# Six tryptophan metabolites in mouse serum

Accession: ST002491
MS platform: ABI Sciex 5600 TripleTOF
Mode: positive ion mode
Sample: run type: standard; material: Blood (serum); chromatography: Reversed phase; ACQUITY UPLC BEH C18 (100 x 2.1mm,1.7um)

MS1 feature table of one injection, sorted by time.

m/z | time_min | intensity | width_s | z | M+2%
81.017 | 1.43 | 5.2e3 | 8 | - | -
80.023 | 1.43 | 3.7e3 | 8 | - | -
61.010 | 1.43 | 1.7e3 | 8 | - | -
62.990 | 1.43 | 1.4e3 | 8 | - | -
79.021 | 1.47 | 1.0e4 | 13 | - | -
63.997 | 1.47 | 9.1e3 | 10 | - | -
178.946 | 1.47 | 1.6e3 | 10 | - | -
101.003 | 1.47 | 1.2e3 | 10 | - | -
141.958 | 1.60 | 1.8e3 | 106 | - | -
160.076 | 2.12 | 4.3e3 | 10 | - | -
209.091 | 2.68 | 3.0e3 | 10 | - | -
206.044 | 3.63 | 2.2e3 | 10 | 1 | -
195.081 | 4.06 | 8.2e3 | 8 | 1 | -
190.049 | 4.10 | 3.2e3 | 8 | - | -
305.157 | 4.45 | 1.9e3 | 10 | 1 | -
437.237 | 5.74 | 1.2e3 | 8 | - | -
206.081 | 6.35 | 2.3e3 | 16 | - | -
162.055 | 6.56 | 1.2e3 | 8 | - | -
146.060 | 6.74 | 4.1e3 | 10 | - | -
109.101 | 6.91 | 1.3e3 | 8 | - | -
167.104 | 6.91 | 1.0e3 | 8 | - | -
149.044 | 7.25 | 5.8e3 | 8 | - | -
176.070 | 7.25 | 1.3e3 | 8 | - | -
321.130 | 7.30 | 2.2e3 | 10 | 1 | -
185.115 | 7.51 | 3.6e3 | 10 | 1 | -
202.217 | 8.29 | 1.1e3 | 8 | - | -
130.065 | 8.59 | 1.5e3 | 16 | - | -
68.011 | 9.20 | 1.2e3 | 736 | - | -
130.966 | 9.54 | 1.1e3 | 647 | 1 | -
112.955 | 9.54 | 1.1e3 | 544 | - | -
213.110 | 10.02 | 1.3e4 | 10 | 1 | 2
211.133 | 10.15 | 4.1e3 | 10 | 1 | -
233.115 | 10.15 | 3.6e3 | 10 | 1 | -
246.243 | 10.23 | 3.2e3 | 8 | - | -
226.180 | 10.36 | 2.1e3 | 10 | - | -
266.172 | 10.36 | 1.4e3 | 10 | - | -
244.190 | 10.36 | 1.2e3 | 10 | 1 | -
277.041 | 10.45 | 2.0e4 | 8 | 1 | 37
299.023 | 10.45 | 5.1e3 | 8 | - | -
319.161 | 10.58 | 4.6e3 | 13 | 1 | -
158.961 | 11.35 | 1.8e3 | 655 | - | -
54.008 | 11.57 | 8.5e3 | 707 | - | -
250.178 | 11.70 | 4.9e3 | 13 | 1 | -
228.195 | 11.70 | 3.0e3 | 13 | 1 | -
274.274 | 12.09 | 1.8e4 | 10 | - | -
309.131 | 12.26 | 8.5e3 | 10 | 1 | 4
353.157 | 12.30 | 3.3e3 | 10 | 1 | -
245.078 | 12.30 | 1.6e3 | 13 | - | -
397.183 | 12.35 | 4.7e3 | 10 | 1 | -
441.208 | 12.35 | 3.8e3 | 10 | - | -
485.234 | 12.39 | 2.2e3 | 8 | - | -
409.161 | 12.48 | 8.9e3 | 8 | 1 | -
432.237 | 12.48 | 4.0e3 | 8 | 1 | -
387.180 | 12.48 | 2.8e3 | 8 | - | -
526.291 | 12.61 | 2.8e3 | 26 | - | -
437.194 | 12.78 | 5.9e3 | 10 | - | -
544.339 | 12.82 | 2.2e3 | 31 | - | -
241.141 | 12.86 | 2.3e3 | 10 | - | -
768.552 | 12.86 | 1.9e3 | 21 | - | -
496.338 | 12.86 | 1.4e3 | 36 | - | -
520.338 | 12.91 | 3.8e3 | 18 | 1 | -
542.319 | 12.91 | 1.1e3 | 10 | - | -
526.291 | 12.95 | 5.8e3 | 18 | 1 | -
876.567 | 12.95 | 1.9e3 | 44 | - | -
339.181 | 12.95 | 1.4e3 | 21 | - | -
768.583 | 12.99 | 3.3e3 | 18 | - | -
546.349 | 12.99 | 1.5e3 | 36 | 1 | -
437.192 | 13.08 | 1.7e4 | 10 | - | -
502.291 | 13.08 | 4.0e3 | 31 | 1 | -
432.237 | 13.08 | 2.3e3 | 13 | - | -
435.262 | 13.08 | 1.1e3 | 23 | - | -
195.101 | 13.12 | 3.8e3 | 16 | - | -
809.083 | 13.12 | 2.4e3 | 44 | - | -
167.070 | 13.12 | 2.2e3 | 16 | - | -
478.292 | 13.12 | 1.5e3 | 18 | - | -
797.071 | 13.12 | 1.1e3 | 18 | - | -
850.550 | 13.21 | 1.3e3 | 28 | - | -
768.572 | 13.25 | 5.7e3 | 26 | - | -
859.597 | 13.25 | 1.7e3 | 26 | - | -
800.571 | 13.25 | 1.7e3 | 18 | - | -
603.533 | 13.25 | 1.3e3 | 23 | 1 | -
479.330 | 13.25 | 1.2e3 | 16 | - | -
766.537 | 13.30 | 1.7e3 | 21 | - | -
568.336 | 13.30 | 1.5e3 | 44 | - | -
800.546 | 13.30 | 1.4e3 | 21 | - | -
825.558 | 13.34 | 1.8e3 | 26 | - | -
522.354 | 13.34 | 1.6e3 | 62 | - | -
876.579 | 13.34 | 1.6e3 | 8 | - | -
752.551 | 13.34 | 1.4e3 | 21 | - | -
840.065 | 13.34 | 1.2e3 | 23 | - | -
425.276 | 13.34 | 1.1e3 | 21 | - | -
797.585 | 13.38 | 3.5e3 | 28 | 2 | -
828.558 | 13.38 | 1.4e3 | 34 | - | -
424.776 | 13.38 | 1.2e3 | 75 | - | -
797.644 | 13.38 | 1.2e3 | 18 | - | -
770.564 | 13.43 | 1.6e3 | 21 | 1 | -
760.647 | 13.43 | 1.4e3 | 16 | - | -
809.652 | 13.43 | 1.4e3 | 21 | - | -
817.064 | 13.43 | 1.1e3 | 13 | - | -
818.587 | 13.47 | 4.5e3 | 23 | - | -
